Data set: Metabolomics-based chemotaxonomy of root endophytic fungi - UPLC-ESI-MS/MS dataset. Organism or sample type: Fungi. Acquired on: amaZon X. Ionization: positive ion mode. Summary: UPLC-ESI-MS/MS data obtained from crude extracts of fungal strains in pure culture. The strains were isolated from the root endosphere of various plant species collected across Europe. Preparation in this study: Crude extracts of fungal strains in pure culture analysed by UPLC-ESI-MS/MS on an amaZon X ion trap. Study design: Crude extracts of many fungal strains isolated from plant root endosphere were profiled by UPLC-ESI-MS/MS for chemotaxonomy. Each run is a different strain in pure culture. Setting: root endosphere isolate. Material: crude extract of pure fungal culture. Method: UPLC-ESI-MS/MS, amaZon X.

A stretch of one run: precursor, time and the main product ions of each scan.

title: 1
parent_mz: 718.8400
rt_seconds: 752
591.2681 ... 100
364.0546 ... 68
592.2414 ... 33
350.0549 ... 31
491.1493 ... 19
365.0300 ... 14
382.0375 ... 8
477.0821 ... 8
232.0323 ... 8
351.0655 ... 8
246.0521 ... 7
492.1899 ... 6
593.2369 ... 5
368.0455 ... 4
366.0670 ... 4
250.0241 ... 3
478.1332 ... 3
264.0643 ... 2
509.2202 ... 2
495.1594 ... 2
604.3345 ... 1
209.9744 ... 1
$$$$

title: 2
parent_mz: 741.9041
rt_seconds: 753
696.4093 ... 100
697.3204 ... 39
210.0668 ... 16
224.0837 ... 12
228.0580 ... 8
569.2921 ... 5
242.0329 ... 5
698.3647 ... 4
469.1269 ... 3
668.4639 ... 3
695.7731 ... 3
570.3123 ... 3
211.0191 ... 2
487.2196 ... 2
486.8821 ... 2
225.0543 ... 1
455.1367 ... 1
668.1691 ... 1
456.0253 ... 1
$$$$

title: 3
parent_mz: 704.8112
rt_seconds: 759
577.2288 ... 100
350.0411 ... 96
477.1304 ... 30
578.2071 ... 28
351.0158 ... 21
232.0472 ... 20
368.0483 ... 16
250.0409 ... 8
478.0994 ... 7
579.1985 ... 6
696.3711 ... 3
495.1851 ... 3
369.0347 ... 3
660.3874 ... 2
684.6324 ... 2
233.0845 ... 2
352.0001 ... 2
697.3038 ... 1
702.3984 ... 1
684.3846 ... 1
210.0186 ... 1
666.3824 ... 1
$$$$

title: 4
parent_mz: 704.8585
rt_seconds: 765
577.2201 ... 100
350.0387 ... 91
578.2252 ... 27
477.1271 ... 26
232.0073 ... 15
351.0066 ... 14
368.0146 ... 11
478.1353 ... 7
352.0378 ... 5
579.2248 ... 5
495.1858 ... 3
250.0686 ... 3
233.0076 ... 2
696.3715 ... 2
590.2090 ... 2
369.1164 ... 2
249.8711 ... 1
210.0388 ... 1
697.3859 ... 1
496.2236 ... 1
$$$$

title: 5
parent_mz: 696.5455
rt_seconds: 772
210.0233 ... 100
224.0321 ... 84
569.2239 ... 52
228.0142 ... 49
469.1280 ... 22
242.0183 ... 20
570.2485 ... 18
668.3505 ... 17
691.3472 ... 11
211.0477 ... 10
225.1055 ... 9
455.0389 ... 9
470.1578 ... 6
200.0175 ... 6
692.3427 ... 5
486.7278 ... 5
669.3447 ... 5
690.3361 ... 5
214.0069 ... 4
341.9955 ... 4
456.0393 ... 3
441.9553 ... 3
$$$$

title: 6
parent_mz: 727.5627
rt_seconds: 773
682.3810 ... 100
683.3099 ... 31
210.0506 ... 25
228.0486 ... 8
555.2119 ... 6
435.1435 ... 5
455.0840 ... 5
453.1202 ... 4
654.3014 ... 3
456.0722 ... 3
472.9738 ... 3
556.2504 ... 3
681.5816 ... 2
436.1318 ... 2
211.1021 ... 2
696.2905 ... 2
681.0038 ... 2
707.3802 ... 2
722.6089 ... 2
229.0913 ... 1
454.2363 ... 1
$$$$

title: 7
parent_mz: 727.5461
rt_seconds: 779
682.3647 ... 100
683.3281 ... 39
210.0513 ... 22
228.0136 ... 8
555.2124 ... 6
473.0791 ... 4
455.1488 ... 4
211.0710 ... 3
556.1774 ... 2
435.0076 ... 2
453.1843 ... 2
707.3642 ... 1
655.3593 ... 1
$$$$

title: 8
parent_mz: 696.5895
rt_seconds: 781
210.0159 ... 100
224.0168 ... 66
569.2401 ... 58
228.0406 ... 49
469.1081 ... 21
570.1333 ... 19
242.0419 ... 16
668.3679 ... 14
669.4172 ... 10
455.0853 ... 10
678.4779 ... 8
608.3567 ... 8
228.9872 ... 7
660.3798 ... 7
541.0573 ... 7
200.0276 ... 6
440.9636 ... 6
613.1114 ... 6
454.7878 ... 6
225.0870 ... 6
575.3158 ... 5
472.6790 ... 5
$$$$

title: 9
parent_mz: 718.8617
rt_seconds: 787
591.2571 ... 100
364.0244 ... 69
592.2417 ... 34
350.0626 ... 31
491.1479 ... 20
365.0395 ... 16
232.0720 ... 10
382.0421 ... 9
477.1332 ... 9
351.0803 ... 8
246.0459 ... 7
593.2301 ... 5
492.1123 ... 4
368.0512 ... 4
478.1613 ... 3
575.4323 ... 3
366.0004 ... 3
250.0125 ... 2
604.2545 ... 2
382.9720 ... 2
495.0797 ... 1
233.0650 ... 1
$$$$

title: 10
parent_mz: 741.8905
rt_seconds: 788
696.3841 ... 100
697.3364 ... 37
224.0683 ... 12
210.0534 ... 12
569.2617 ... 7
228.0445 ... 7
698.3839 ... 5
242.0574 ... 3
469.2110 ... 2
601.5089 ... 2
455.1253 ... 2
695.6710 ... 2
570.3286 ... 2
668.4708 ... 2
463.1705 ... 2
211.0090 ... 2
225.1136 ... 1
229.0701 ... 1
669.3966 ... 1
710.6021 ... 1
737.3665 ... 1
470.2389 ... 1
$$$$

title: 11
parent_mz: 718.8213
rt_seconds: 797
591.2745 ... 100
364.0275 ... 54
592.2308 ... 27
349.9966 ... 25
491.1341 ... 16
364.9791 ... 13
382.0424 ... 8
593.1821 ... 6
350.9678 ... 6
245.9796 ... 5
232.0286 ... 4
477.1159 ... 4
368.0155 ... 4
492.1440 ... 3
576.3665 ... 3
577.4060 ... 2
493.0470 ... 2
673.3978 ... 2
383.0507 ... 2
662.5850 ... 2
476.1606 ... 2
233.0908 ... 2
$$$$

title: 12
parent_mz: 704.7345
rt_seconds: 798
577.1920 ... 100
350.0179 ... 92
578.2206 ... 27
477.1174 ... 25
232.0073 ... 16
351.0094 ... 15
368.0256 ... 12
478.0847 ... 7
352.0418 ... 4
579.2244 ... 2
249.9673 ... 2
232.9658 ... 2
495.2076 ... 2
478.9933 ... 2
418.9996 ... 2
660.3199 ... 2
210.0366 ... 2
590.2571 ... 1
268.0085 ... 1
447.1472 ... 1
448.9906 ... 1
$$$$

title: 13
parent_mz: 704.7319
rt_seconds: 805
577.2251 ... 100
350.0059 ... 84
578.2322 ... 25
477.1234 ... 23
351.0549 ... 18
232.0058 ... 13
368.0284 ... 11
478.1233 ... 6
233.0170 ... 4
579.2105 ... 4
352.0533 ... 3
250.0096 ... 3
210.0379 ... 2
423.1102 ... 2
367.0192 ... 2
673.4149 ... 1
590.3248 ... 1
495.1090 ... 1
533.1092 ... 1
369.8949 ... 1
$$$$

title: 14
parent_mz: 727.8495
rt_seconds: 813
682.3492 ... 100
683.3384 ... 32
210.0524 ... 23
228.0349 ... 9
684.3557 ... 5
555.2422 ... 5
710.3810 ... 4
211.0429 ... 3
473.0757 ... 2
229.0828 ... 2
556.3141 ... 2
711.3640 ... 2
455.0867 ... 1
654.3472 ... 1
$$$$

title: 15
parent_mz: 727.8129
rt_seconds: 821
682.3214 ... 100
683.3142 ... 30
210.0010 ... 22
710.4480 ... 7
228.0204 ... 6
211.0939 ... 4
684.3203 ... 4
711.3606 ... 3
555.2095 ... 3
455.0735 ... 2
556.2771 ... 2
229.0763 ... 2
654.2163 ... 2
473.0188 ... 1
655.4140 ... 1
199.9969 ... 1
472.5533 ... 1
$$$$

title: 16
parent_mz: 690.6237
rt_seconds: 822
563.2083 ... 100
350.0305 ... 90
577.2015 ... 56
336.0130 ... 46
463.0966 ... 37
564.2625 ... 33
351.0262 ... 27
477.1153 ... 18
231.9950 ... 15
368.0684 ... 14
578.2318 ... 11
336.8541 ... 9
491.0743 ... 6
353.9611 ... 6
338.0172 ... 6
478.0590 ... 5
507.1073 ... 5
250.0563 ... 5
217.9235 ... 4
469.0233 ... 4
608.3064 ... 4
603.2259 ... 4
$$$$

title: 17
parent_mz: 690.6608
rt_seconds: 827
563.2139 ... 100
350.0173 ... 86
335.9876 ... 54
577.1920 ... 51
564.1827 ... 28
463.1060 ... 28
232.0232 ... 16
350.9858 ... 15
477.1149 ... 14
464.0342 ... 9
337.0326 ... 8
354.0135 ... 7
367.9908 ... 6
578.1425 ... 6
682.3469 ... 6
249.9632 ... 5
671.4777 ... 4
477.9607 ... 3
610.3882 ... 3
565.1790 ... 3
571.4016 ... 3
491.1593 ... 3
$$$$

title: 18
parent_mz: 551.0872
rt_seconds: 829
298.1730 ... 100
299.3029 ... 30
482.1158 ... 10
252.9592 ... 6
300.1642 ... 5
473.3344 ... 5
479.1475 ... 5
238.9904 ... 4
382.8970 ... 4
507.2410 ... 4
468.8963 ... 2
296.0842 ... 2
339.0566 ... 2
338.8045 ... 2
423.1330 ... 1
531.3953 ... 1
478.1109 ... 1
250.9600 ... 1
$$$$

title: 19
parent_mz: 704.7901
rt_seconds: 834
577.2247 ... 100
350.0062 ... 97
477.1242 ... 32
578.2330 ... 26
351.0112 ... 20
231.9857 ... 15
368.0181 ... 8
625.2958 ... 8
478.1432 ... 6
351.9921 ... 5
495.1004 ... 4
249.9860 ... 4
579.3128 ... 3
232.9751 ... 3
369.0810 ... 3
660.2896 ... 2
623.3629 ... 2
627.3446 ... 1
479.1040 ... 1
626.2806 ... 1
349.1035 ... 1
$$$$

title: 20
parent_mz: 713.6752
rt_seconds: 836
668.3009 ... 100
669.3220 ... 37
209.9910 ... 15
670.2639 ... 10
228.0445 ... 7
667.3379 ... 7
711.6165 ... 6
711.3292 ... 4
541.0547 ... 4
213.9537 ... 4
442.9907 ... 3
211.0367 ... 3
441.0157 ... 3
195.9563 ... 3
555.1891 ... 3
639.9631 ... 3
646.3685 ... 3
690.6470 ... 3
623.1814 ... 3
579.3672 ... 3
342.2065 ... 3
473.1108 ... 3
$$$$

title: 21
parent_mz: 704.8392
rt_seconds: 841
577.2080 ... 100
350.0234 ... 94
578.2295 ... 33
477.0759 ... 32
351.0155 ... 22
367.9948 ... 12
232.0560 ... 12
478.1338 ... 8
249.9896 ... 6
579.2434 ... 5
495.1891 ... 4
368.9373 ... 3
352.0146 ... 2
625.2093 ... 2
233.0097 ... 2
209.9985 ... 2
268.0249 ... 2
590.2476 ... 2
660.4119 ... 2
306.1518 ... 2
626.1347 ... 1
623.1426 ... 1
$$$$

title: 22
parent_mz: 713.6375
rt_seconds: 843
668.3069 ... 100
669.3677 ... 35
210.0300 ... 17
227.9376 ... 6
711.5813 ... 6
670.3792 ... 6
640.3303 ... 5
667.7847 ... 3
455.0536 ... 3
440.6794 ... 3
458.2518 ... 3
696.3334 ... 3
556.3345 ... 3
270.2474 ... 3
667.1492 ... 3
214.0633 ... 2
441.1750 ... 2
211.1341 ... 2
615.3663 ... 2
541.2296 ... 2
697.5410 ... 2
458.7853 ... 2
$$$$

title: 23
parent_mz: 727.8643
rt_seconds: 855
682.3566 ... 100
683.3926 ... 31
210.0207 ... 17
684.3060 ... 9
227.9923 ... 7
556.2330 ... 6
654.3420 ... 4
455.1063 ... 4
427.1760 ... 4
555.2877 ... 3
655.1788 ... 3
681.2115 ... 3
473.0971 ... 2
670.2092 ... 2
641.4719 ... 2
427.9290 ... 2
681.8192 ... 2
704.9584 ... 1
230.0098 ... 1
472.8669 ... 1
210.9972 ... 1
711.1475 ... 1
$$$$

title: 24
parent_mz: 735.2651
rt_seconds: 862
653.3160 ... 100
501.2481 ... 72
519.2159 ... 48
654.3010 ... 40
502.2399 ... 27
385.1261 ... 24
520.2170 ... 16
727.4054 ... 7
386.1354 ... 7
655.2465 ... 6
517.2675 ... 5
503.2129 ... 4
533.2340 ... 3
635.3363 ... 3
518.6918 ... 3
518.3019 ... 3
515.1609 ... 2
731.5466 ... 2
733.4682 ... 2
728.3726 ... 2
521.1211 ... 2
396.9832 ... 2
$$$$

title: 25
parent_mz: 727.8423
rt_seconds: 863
682.3510 ... 100
683.3686 ... 35
210.0131 ... 26
228.0410 ... 7
555.2115 ... 7
681.7666 ... 4
473.0135 ... 3
684.4679 ... 3
455.1294 ... 2
501.1763 ... 2
654.2387 ... 1
211.1203 ... 1
472.6821 ... 1
472.1782 ... 1
556.1633 ... 1
$$$$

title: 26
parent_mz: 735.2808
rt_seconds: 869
654.2843 ... 100
653.3720 ... 32
501.2005 ... 19
520.1418 ... 14
733.4952 ... 12
519.2629 ... 11
502.1217 ... 10
655.2792 ... 9
385.0847 ... 7
386.1110 ... 5
458.7289 ... 4
502.2323 ... 4
210.0478 ... 3
501.8347 ... 3
673.4728 ... 3
456.1787 ... 3
515.2311 ... 2
732.3205 ... 2
630.3987 ... 2
516.2362 ... 2
502.9817 ... 2
715.4103 ... 2
$$$$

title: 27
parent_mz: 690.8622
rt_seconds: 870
563.1875 ... 100
350.0222 ... 80
336.0052 ... 54
577.2135 ... 48
564.1611 ... 35
463.0512 ... 28
477.0683 ... 18
350.9906 ... 16
578.1991 ... 13
231.9940 ... 12
368.0247 ... 10
337.0486 ... 10
353.9271 ... 9
217.9590 ... 9
464.0926 ... 7
409.1349 ... 7
565.1833 ... 6
338.0281 ... 4
283.1164 ... 4
479.2008 ... 3
491.0485 ... 3
629.3262 ... 3
$$$$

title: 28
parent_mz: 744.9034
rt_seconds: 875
663.3615 ... 100
664.3679 ... 44
665.4303 ... 12
607.2480 ... 11
608.2540 ... 5
666.3748 ... 2
609.3380 ... 2
$$$$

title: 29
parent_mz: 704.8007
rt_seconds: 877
577.2194 ... 100
350.0064 ... 76
477.1169 ... 30
578.2163 ... 29
351.0090 ... 15
232.0164 ... 13
367.9926 ... 12
478.1372 ... 5
249.9877 ... 5
369.0199 ... 4
579.2096 ... 3
495.1413 ... 2
351.9658 ... 2
496.0875 ... 2
379.0689 ... 1
233.1312 ... 1
580.1779 ... 1
210.0759 ... 1
416.0862 ... 1
513.8972 ... 1
395.0863 ... 1
660.3942 ... 1
$$$$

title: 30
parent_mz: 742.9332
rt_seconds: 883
663.3687 ... 100
664.3652 ... 27
607.3167 ... 16
608.3271 ... 8
665.3333 ... 2
$$$$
